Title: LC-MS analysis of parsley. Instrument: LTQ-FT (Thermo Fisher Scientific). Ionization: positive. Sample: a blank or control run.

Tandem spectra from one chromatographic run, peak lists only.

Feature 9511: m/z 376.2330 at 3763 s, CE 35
above 50% of base peak: 341.0623 / 358.2823 / 359.2041. 15-50%: 159.1303 / 195.1542 / 323.2102 / 330.1819 / 335.0004 / 352.8987 / 366.8719. below 15%: 115.0451 / 123.1617 / 124.8888 / 136.9192 / 153.1477 / 161.0753 / 188.8852 / 211.2677 / 213.0036 / 227.1027 / 230.9337 / 255.8830 / 278.2794 / 292.0483 / 293.2963 / 298.9908 / 308.3730 / 312.7485 / 317.3621 / 319.2354 / 327.1603 / 340.3892 / 344.9189.

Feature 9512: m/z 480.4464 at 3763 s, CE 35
above 50% of base peak: 462.4608 / 463.2430. 15-50%: 192.9349 / 365.2066 / 378.2279 / 407.4998 / 420.3028 / 422.4095 / 423.2721 / 439.0058 / 447.1248 / 461.1282. below 15%: 178.9255 / 182.0945 / 187.0484 / 210.1037 / 230.7348 / 239.1758 / 242.2729 / 251.2891 / 266.0990 / 267.2629 / 298.1801 / 350.2924 / 362.7831 / 364.4353 / 366.8026 / 381.2394 / 384.4749 / 411.4274 / 416.4426 / 417.0757 / 427.0296 / 434.2903 / 445.4340 / 449.1599.

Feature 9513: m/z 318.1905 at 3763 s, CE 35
above 50% of base peak: 301.1229. 15-50%: 169.0051 / 272.9952 / 283.1255 / 287.0505. below 15%: 95.0491 / 98.9953 / 108.9118 / 111.0224 / 116.9852 / 119.1502 / 122.9893 / 135.1132 / 138.8573 / 141.1730 / 152.9172 / 162.0709 / 163.1346 / 167.0434 / 183.0083 / 185.1289 / 227.8689 / 241.0430 / 242.0466 / 243.2859 / 247.2224 / 251.1356 / 254.9614 / 261.0906 / 265.2184 / 267.1652 / 269.2644 / 276.9204 / 281.2784 / 299.6949 / 306.8889.

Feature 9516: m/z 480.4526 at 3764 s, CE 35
above 50% of base peak: 462.1984. 15-50%: 351.1917 / 363.3728 / 397.4386 / 444.9218 / 463.2195 / 468.3542. below 15%: 149.1482 / 152.9072 / 163.1630 / 177.8701 / 181.1594 / 192.0148 / 198.1053 / 250.8495 / 252.9294 / 254.8457 / 280.2241 / 294.0311 / 305.7649 / 310.2314 / 321.3717 / 323.1494 / 325.0075 / 327.1548 / 333.8315 / 337.1398 / 342.8433 / 349.3579 / 366.1204 / 376.2849 / 393.1960 / 406.1184 / 407.0557 / 421.0934 / 426.4938.

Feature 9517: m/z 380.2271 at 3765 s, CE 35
above 50% of base peak: 362.3174. 15-50%: 338.9604. below 15%: 123.0487 / 128.1580 / 128.8753 / 141.0567 / 154.8728 / 158.1152 / 171.9925 / 209.8019 / 222.1002 / 231.0859 / 236.8343 / 250.7938 / 254.0380 / 269.1502 / 275.2340 / 284.1966 / 289.7758 / 292.3303 / 295.8235 / 306.0844 / 315.2445 / 319.8436 / 321.2519 / 321.9788 / 324.2192 / 334.3110 / 339.8137 / 344.1896 / 344.8122 / 348.9419 / 352.1698 / 361.1511 / 363.2624 / 375.9550.

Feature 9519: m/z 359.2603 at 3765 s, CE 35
above 50% of base peak: 341.2117. below 15%: 121.1356 / 134.9229 / 137.0110 / 149.0939 / 179.1407 / 185.0907 / 190.8371 / 199.1169 / 203.7816 / 210.9684 / 229.2541 / 234.8757 / 237.2806 / 241.9071 / 253.2527 / 255.1543 / 260.0953 / 262.9446 / 270.0067 / 271.0916 / 281.2562 / 283.1428 / 285.2198 / 287.0948 / 289.3243 / 299.1214 / 303.0485 / 311.3556 / 313.1002 / 323.1411 / 332.8174 / 350.3598.

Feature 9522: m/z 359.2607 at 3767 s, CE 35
above 50% of base peak: 341.0821. 15-50%: 323.1291 / 341.9809. below 15%: 113.0467 / 120.9979 / 123.1352 / 159.1262 / 160.9279 / 172.8546 / 187.0520 / 194.0747 / 208.8665 / 225.2002 / 227.2403 / 234.2675 / 251.2073 / 276.9343 / 285.1155 / 290.0744 / 299.1532 / 301.1512 / 313.2502 / 314.1182 / 328.1582 / 344.3463.

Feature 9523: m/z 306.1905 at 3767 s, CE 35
above 50% of base peak: 288.0401 / 288.9501. 15-50%: 265.1122. below 15%: 96.9119 / 109.1374 / 111.0855 / 112.9809 / 125.1011 / 131.1756 / 144.8222 / 153.0921 / 168.8504 / 171.1297 / 172.9819 / 185.1703 / 197.0516 / 200.8886 / 202.0260 / 204.0802 / 210.1246 / 219.9343 / 223.1601 / 234.1081 / 242.1051 / 243.0741 / 246.2007 / 257.0087 / 260.1708 / 260.8807 / 263.9907 / 271.3178 / 275.9438 / 280.0483 / 286.0910 / 293.1247 / 294.0184.

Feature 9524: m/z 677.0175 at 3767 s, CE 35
above 50% of base peak: 356.0502 / 385.0410 / 588.5574 / 659.4500. 15-50%: 267.2662 / 339.1111 / 393.4585 / 395.7314 / 505.2925 / 510.8370 / 546.0312 / 561.6087 / 567.1567 / 575.3398 / 621.3314 / 634.0046 / 636.1281 / 640.7277 / 657.4197. below 15%: 557.3199.

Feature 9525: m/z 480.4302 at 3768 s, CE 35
above 50% of base peak: 462.1645. 15-50%: 423.2854 / 448.2016 / 463.3239. below 15%: 150.0469 / 152.1045 / 156.8906 / 173.9625 / 185.2061 / 187.1720 / 187.8553 / 217.9159 / 225.0470 / 281.1672 / 293.1561 / 295.0701 / 309.2322 / 324.7405 / 331.3351 / 332.3768 / 371.1570 / 374.4348 / 392.2201 / 398.3925 / 403.4861 / 410.4570 / 417.1578 / 418.3186 / 420.7978 / 427.4147 / 434.1794 / 435.0425 / 439.3017 / 444.3293 / 452.1997 / 452.8037.

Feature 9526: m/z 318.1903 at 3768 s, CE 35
above 50% of base peak: 300.3072 / 301.1365. 15-50%: 283.0963. below 15%: 97.0414 / 99.0043 / 122.9669 / 127.0049 / 137.0763 / 140.8893 / 155.1668 / 158.9487 / 162.9266 / 165.0883 / 167.1378 / 170.0399 / 172.0955 / 186.9413 / 191.0214 / 198.9693 / 211.1649 / 214.9965 / 224.9979 / 228.0773 / 241.1034 / 242.1698 / 242.9166 / 244.8545 / 256.0981 / 267.0246 / 269.0224 / 272.2466 / 274.9729 / 277.0980 / 287.1938 / 288.2310 / 289.9611.

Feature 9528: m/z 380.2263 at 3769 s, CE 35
above 50% of base peak: 362.1808. 15-50%: 363.3293. below 15%: 110.9670 / 128.0899 / 131.1045 / 159.0042 / 178.7850 / 187.9788 / 189.1708 / 222.1914 / 222.8137 / 228.1547 / 239.9727 / 250.1010 / 266.2411 / 273.8815 / 280.3126 / 282.2716 / 283.1533 / 292.3329 / 296.7974 / 297.8937 / 309.9708 / 319.9753 / 330.9291 / 336.1838 / 336.9196 / 339.1688 / 343.9998 / 345.2202 / 349.3079 / 356.6802 / 364.9546 / 370.8860.

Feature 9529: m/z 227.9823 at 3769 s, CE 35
above 50% of base peak: 186.8786. 15-50%: 210.1317 / 211.0740. below 15%: 80.9581 / 83.0612 / 84.8987 / 95.0591 / 96.9863 / 106.9551 / 108.9022 / 111.0988 / 125.0849 / 127.1171 / 135.0220 / 135.9513 / 140.1303 / 147.0461 / 148.9721 / 150.8438 / 153.9736 / 157.0148 / 164.0100 / 165.1351 / 169.1124 / 169.8699 / 171.0342 / 175.2051 / 191.1083 / 197.1803 / 206.9825 / 209.1471.

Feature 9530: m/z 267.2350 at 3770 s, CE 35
above 50% of base peak: 249.0994. 15-50%: 109.1088 / 123.0579 / 169.0061 / 209.0752. below 15%: 83.0231 / 92.9457 / 97.1045 / 98.9502 / 121.0638 / 135.1224 / 137.0806 / 138.9807 / 149.0237 / 155.1539 / 159.1052 / 165.0432 / 166.8382 / 171.0741 / 178.9432 / 187.0827 / 189.0825 / 193.1351 / 203.0780 / 207.1164 / 210.8188 / 219.0761 / 221.1553 / 224.9688 / 226.0134 / 231.2560 / 236.9415 / 238.9563 / 250.0281 / 250.9393 / 258.2386.

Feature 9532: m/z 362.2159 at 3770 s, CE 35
above 50% of base peak: 344.2905. 15-50%: 169.0190 / 303.9963 / 309.0979 / 312.8656 / 316.3235 / 342.2981 / 343.3147. below 15%: 121.1405 / 124.8658 / 141.1682 / 152.9576 / 160.9999 / 181.1219 / 184.8320 / 194.8628 / 205.1089 / 219.0770 / 256.9451 / 272.9164 / 275.2363 / 299.2939 / 302.3517 / 317.0335 / 317.9426 / 318.6672 / 326.1830 / 327.2761 / 337.9700 / 345.1257 / 347.1802 / 353.1757.

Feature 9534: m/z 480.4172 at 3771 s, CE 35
above 50% of base peak: 462.3532. 15-50%: 180.0591 / 221.2385 / 223.0225 / 255.2762 / 279.1747 / 420.3100 / 421.4926 / 435.1867 / 444.4939 / 445.1806 / 463.2047. below 15%: 138.8830 / 209.0326 / 225.0634 / 242.0640 / 244.8635 / 304.3070 / 308.2202 / 319.0701 / 326.2080 / 329.1549 / 339.2396 / 350.0374 / 352.1116 / 366.7043 / 380.2518 / 382.4056 / 393.2977 / 406.8053 / 408.9130 / 416.9584 / 424.2893 / 432.2010 / 451.4777 / 471.8223.

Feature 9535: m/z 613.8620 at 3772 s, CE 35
above 50% of base peak: 316.2751 / 357.3313 / 370.9125 / 381.4028 / 425.3289 / 465.2195 / 553.6766 / 595.1987 / 597.5643. 15-50%: 265.1305 / 266.9816 / 285.0470 / 293.2156 / 295.1054 / 298.2049 / 307.0118 / 339.1964 / 383.2193 / 396.2716 / 403.9924 / 413.3004 / 441.3154 / 468.8873 / 486.1296 / 530.3110 / 551.3214 / 569.3539 / 577.3489 / 581.3096 / 596.8887. below 15%: 268.0815 / 483.7811 / 561.2042.

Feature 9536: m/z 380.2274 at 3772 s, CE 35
above 50% of base peak: 362.1155. 15-50%: 334.2285 / 362.8256. below 15%: 133.0041 / 180.0764 / 186.9952 / 187.7968 / 193.0594 / 197.1838 / 203.1347 / 209.1249 / 220.2444 / 222.7465 / 253.9547 / 257.2429 / 264.2186 / 278.0523 / 278.8788 / 282.3121 / 288.3559 / 292.1842 / 293.2717 / 303.3396 / 308.1257 / 312.1326 / 320.2664 / 322.3598 / 338.6531 / 348.2618 / 364.1123.

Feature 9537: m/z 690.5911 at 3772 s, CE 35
above 50% of base peak: 435.4111 / 602.2631 / 672.1169 / 672.7333. 15-50%: 269.1733 / 336.2695 / 345.2181 / 387.0712 / 411.0103 / 585.2367 / 593.1130 / 605.4659 / 614.5464 / 631.1414 / 643.8399 / 661.9521 / 674.0994.

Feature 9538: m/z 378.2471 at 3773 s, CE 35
above 50% of base peak: 360.1021 / 361.1320. 15-50%: 181.0623 / 198.0849 / 215.1913 / 288.3124 / 320.1428 / 329.0930 / 334.3293 / 342.8350. below 15%: 113.1496 / 120.8344 / 141.0013 / 145.0411 / 164.9951 / 166.0914 / 185.1536 / 195.0082 / 204.8581 / 207.2391 / 217.1242 / 225.0776 / 245.9217 / 249.8651 / 250.8594 / 267.1492 / 282.9633 / 289.1777 / 296.3136 / 301.1738 / 315.1797 / 316.7093 / 322.1425 / 336.6906 / 350.0606 / 363.2351.

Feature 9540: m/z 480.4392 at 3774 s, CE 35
above 50% of base peak: 462.1937 / 463.1506. 15-50%: 338.7092 / 393.1960 / 406.3481 / 407.2328 / 417.1475 / 445.0817. below 15%: 150.9603 / 177.0863 / 213.1400 / 247.0837 / 274.1651 / 293.3447 / 294.1636 / 297.3499 / 301.2913 / 311.3014 / 322.2088 / 333.2665 / 334.0250 / 335.3732 / 337.2793 / 344.9675 / 346.7548 / 376.1985 / 399.7316 / 409.1321 / 411.2642 / 413.0094 / 420.2682 / 421.9665 / 422.7772 / 434.2566 / 435.3065 / 448.4327.

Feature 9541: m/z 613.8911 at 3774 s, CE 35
above 50% of base peak: 357.1277 / 425.4875 / 512.8934 / 536.1556 / 540.5435 / 553.4282 / 580.3679 / 595.2860 / 596.5472. 15-50%: 177.0498 / 311.1705 / 312.2603 / 339.3967 / 347.2878 / 351.2136 / 397.3789 / 408.9477 / 411.0998 / 427.3843 / 440.5192 / 473.3113 / 482.4852 / 499.3384 / 507.0838 / 508.1679 / 525.4092 / 526.7110 / 539.4517 / 567.5228 / 568.3469 / 593.2244. below 15%: 423.4218 / 541.3658.

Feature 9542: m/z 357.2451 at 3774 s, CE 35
above 50% of base peak: 339.2162. below 15%: 137.1638 / 175.1417 / 177.1510 / 197.1548 / 209.1828 / 224.9456 / 241.1211 / 245.0239 / 259.1859 / 269.1354 / 271.2777 / 284.8377 / 297.2459 / 311.2070 / 315.9493 / 321.1724 / 333.3748 / 340.1624 / 345.1690.

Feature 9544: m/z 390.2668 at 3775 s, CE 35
above 50% of base peak: 341.2416 / 372.2582 / 373.0460. 15-50%: 169.0358 / 191.0693 / 299.2831 / 313.1482 / 337.0139 / 355.0262 / 358.9758. below 15%: 112.9415 / 122.9913 / 130.8675 / 139.0589 / 152.8721 / 158.9518 / 161.1527 / 167.2001 / 177.1999 / 180.9519 / 194.1726 / 194.8592 / 208.9572 / 236.7971 / 238.9024 / 240.8547 / 246.9832 / 262.1681 / 267.1352 / 278.7375 / 285.2293 / 297.0988 / 317.9446 / 324.7635 / 353.8472 / 356.1824.

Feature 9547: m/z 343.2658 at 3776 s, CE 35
above 50% of base peak: 325.2247. below 15%: 109.1382 / 122.9454 / 247.2602 / 255.2170 / 284.9082 / 307.0124.

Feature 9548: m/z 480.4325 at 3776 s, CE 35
above 50% of base peak: 462.4371. 15-50%: 209.1506 / 427.1346 / 438.9539 / 444.0042 / 445.1216 / 463.3769. below 15%: 170.1933 / 177.1742 / 191.1231 / 216.9487 / 228.9106 / 263.1306 / 309.1310 / 311.2738 / 318.1317 / 328.2121 / 336.3282 / 360.7694 / 363.0558 / 378.7597 / 393.0927 / 393.8124 / 406.3664 / 417.1508 / 419.0260 / 419.6533 / 420.3758 / 421.4272 / 423.2525 / 429.2957 / 439.9059 / 442.4460 / 448.1414 / 457.9459 / 474.7787.

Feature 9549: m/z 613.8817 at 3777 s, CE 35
above 50% of base peak: 367.3277 / 409.3007 / 524.2001 / 596.5380. 15-50%: 267.2946 / 281.1685 / 300.6868 / 309.3299 / 313.2500 / 322.2110 / 335.1424 / 353.3875 / 363.0292 / 382.4490 / 395.4266 / 425.4015 / 457.3959 / 464.6725 / 481.5645 / 482.3089 / 494.9462 / 513.1104 / 515.1228 / 551.5508 / 553.2209 / 560.3377 / 561.7593 / 567.4578 / 571.2878 / 574.5569 / 576.9792 / 595.4025 / 603.9251. below 15%: 317.1347 / 427.3098 / 555.7962.

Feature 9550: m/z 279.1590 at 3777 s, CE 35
above 50% of base peak: 204.7903. 15-50%: 148.9912 / 193.0354 / 221.1445 / 235.0365 / 243.2888 / 261.2589. below 15%: 95.0530 / 108.9652 / 113.1146 / 130.9555 / 134.9202 / 147.1889 / 151.1595 / 161.1303 / 162.9221 / 167.0796 / 172.9234 / 177.1074 / 181.0516 / 183.0051 / 201.0399 / 207.0097 / 209.0407 / 211.1522 / 215.1666 / 219.1805 / 223.2778 / 232.8270 / 239.0626 / 246.7662 / 250.9698 / 251.9656 / 252.9597 / 263.2001 / 265.2884.

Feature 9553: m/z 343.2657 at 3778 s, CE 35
above 50% of base peak: 325.1919. below 15%: 109.0528 / 123.0628 / 137.0992 / 255.1823 / 284.3024 / 301.9848 / 307.1086 / 325.9293.

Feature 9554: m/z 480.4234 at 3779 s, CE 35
above 50% of base peak: 421.1924 / 435.4818 / 453.4010 / 462.3267 / 463.1780. 15-50%: 151.1311 / 201.2401 / 217.2344 / 236.9393 / 247.1019 / 290.2226 / 328.1517 / 378.0680 / 392.9912 / 398.2584 / 423.2371 / 428.4669 / 439.0726 / 444.6654 / 452.0183 / 460.3436. below 15%: 164.9991 / 221.1857 / 229.0636 / 291.1135 / 342.2336 / 353.8684 / 371.2036 / 380.0389 / 382.3166 / 392.3379 / 406.3526 / 416.8983 / 419.4958 / 429.3306 / 445.4814.

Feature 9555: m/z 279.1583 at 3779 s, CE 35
above 50% of base peak: 204.8638. 15-50%: 148.8650 / 193.0248 / 221.1309 / 235.0299 / 238.0862 / 261.0571 / 263.0113. below 15%: 91.0977 / 94.9880 / 109.0090 / 121.9803 / 123.0262 / 137.1523 / 139.1099 / 144.8582 / 166.8558 / 173.1797 / 177.1492 / 179.0695 / 181.0738 / 187.1541 / 191.0321 / 200.0871 / 201.0334 / 203.0696 / 206.9717 / 209.1806 / 219.2631 / 223.1299 / 233.1074 / 238.9267 / 251.0377 / 252.8703 / 262.2200 / 265.0779.

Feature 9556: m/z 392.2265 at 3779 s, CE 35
above 50% of base peak: 148.8591. 15-50%: 150.0670 / 279.1132 / 280.0013 / 374.3998. below 15%: 114.1229 / 125.0447 / 137.0081 / 144.9941 / 151.1704 / 153.0923 / 167.0112 / 167.9127 / 184.9131 / 206.1008 / 237.0760 / 247.0292 / 250.8804 / 261.2667 / 264.1587 / 266.9219 / 268.3116 / 295.3702 / 297.1104 / 302.9702 / 316.3466 / 317.8824 / 323.1402 / 331.3578 / 333.2045 / 338.9176 / 347.1521 / 348.1166 / 354.2318 / 356.9530 / 375.2074.

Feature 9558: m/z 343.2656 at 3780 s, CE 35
above 50% of base peak: 325.2365. below 15%: 247.1079 / 297.3071 / 307.0911.

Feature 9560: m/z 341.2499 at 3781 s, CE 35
above 50% of base peak: 323.3033. below 15%: 107.0732 / 109.0930 / 121.0961 / 123.0509 / 135.0829 / 136.9438 / 146.9137 / 161.0062 / 169.0018 / 175.0877 / 182.9467 / 186.8894 / 189.0147 / 196.9600 / 203.0265 / 209.0243 / 210.9489 / 217.2336 / 228.8273 / 245.0557 / 247.2545 / 264.9398 / 267.0785 / 281.1729 / 283.1778 / 292.8596 / 305.3488.

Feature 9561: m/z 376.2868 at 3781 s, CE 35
above 50% of base peak: 341.1718 / 358.3661 / 359.1380. 15-50%: 169.0161 / 289.3087 / 292.9831 / 313.1589 / 319.0042 / 327.1967 / 331.2234 / 334.7728. below 15%: 107.1438 / 123.0308 / 139.1325 / 142.8881 / 154.9494 / 167.1724 / 173.0953 / 178.2128 / 181.0804 / 207.1721 / 221.2316 / 222.0422 / 226.8471 / 261.2583 / 264.0823 / 265.1083 / 269.1086 / 279.2804 / 299.0735 / 317.9279 / 322.3849 / 340.1974 / 346.4067 / 352.2620 / 369.0251.

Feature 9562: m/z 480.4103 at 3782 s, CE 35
above 50% of base peak: 444.3366 / 462.2475 / 463.1758. 15-50%: 136.8255 / 213.2135 / 250.7542 / 265.1559 / 279.1725 / 286.1310 / 368.2042 / 401.8875 / 423.3031 / 427.2135 / 435.4746. below 15%: 151.0736 / 165.0330 / 171.1271 / 177.0352 / 190.9396 / 211.0406 / 283.1762 / 295.2872 / 307.3112 / 322.6752 / 325.2542 / 326.8444 / 335.3362 / 339.3134 / 362.8719 / 383.3419 / 391.3892 / 436.2148 / 437.3315 / 450.9458 / 452.3534 / 460.9159.

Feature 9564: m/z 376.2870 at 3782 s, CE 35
above 50% of base peak: 358.6640. 15-50%: 165.1392 / 341.6559 / 357.7837 / 359.3847. below 15%: 111.0311 / 133.1314 / 143.0295 / 155.0682 / 161.0790 / 169.1062 / 184.9877 / 193.1339 / 196.8995 / 204.9000 / 217.2744 / 223.1016 / 235.0157 / 236.2409 / 243.1812 / 255.8649 / 292.2209 / 293.2133 / 297.2385 / 302.0472 / 313.3121 / 314.2834 / 319.1650 / 325.3309 / 327.0247 / 329.7795 / 331.9896 / 335.0776 / 335.9476 / 339.4208 / 344.9951.

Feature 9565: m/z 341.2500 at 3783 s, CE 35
above 50% of base peak: 323.3170. below 15%: 109.0214 / 121.0097 / 123.0551 / 135.0196 / 145.0031 / 146.9305 / 149.1059 / 160.8940 / 163.0975 / 169.0463 / 171.1300 / 175.0556 / 177.2063 / 183.1983 / 187.1438 / 197.0520 / 208.9688 / 211.0026 / 217.2107 / 223.1713 / 225.1940 / 227.0312 / 230.9380 / 247.2979 / 253.0324 / 267.1031 / 277.0565 / 281.2058 / 295.1984 / 297.1948 / 299.1330 / 305.3117.

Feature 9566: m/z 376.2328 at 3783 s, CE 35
above 50% of base peak: 341.0889 / 358.3532 / 359.1221. 15-50%: 147.0744 / 210.1861 / 212.1444 / 246.2683 / 259.3251 / 281.1018 / 294.7861 / 325.2489 / 326.8881 / 331.1148 / 333.2925 / 334.8768 / 357.2908 / 376.2373. below 15%: 106.9628 / 154.9249 / 157.1260 / 173.1951 / 181.1257 / 199.2221 / 239.1678 / 263.2282 / 289.0598 / 293.2629 / 296.8790 / 299.3417 / 301.0144 / 316.8542 / 322.8321 / 326.0687 / 334.2589 / 340.0937 / 342.2539.

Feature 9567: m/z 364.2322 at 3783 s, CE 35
above 50% of base peak: 346.3291. 15-50%: 255.9120 / 259.2027 / 308.2339 / 315.1616 / 329.0111. below 15%: 112.9843 / 122.9954 / 137.1662 / 139.0196 / 169.0355 / 171.1301 / 178.8939 / 188.9422 / 202.9612 / 205.2450 / 213.2250 / 229.1517 / 233.2537 / 234.0377 / 241.2240 / 252.0643 / 256.7774 / 261.9368 / 266.8712 / 289.3390 / 289.9479 / 301.1025 / 305.2607 / 309.0299 / 318.1242 / 323.2731 / 328.1436 / 336.8350 / 340.9003 / 347.2483.
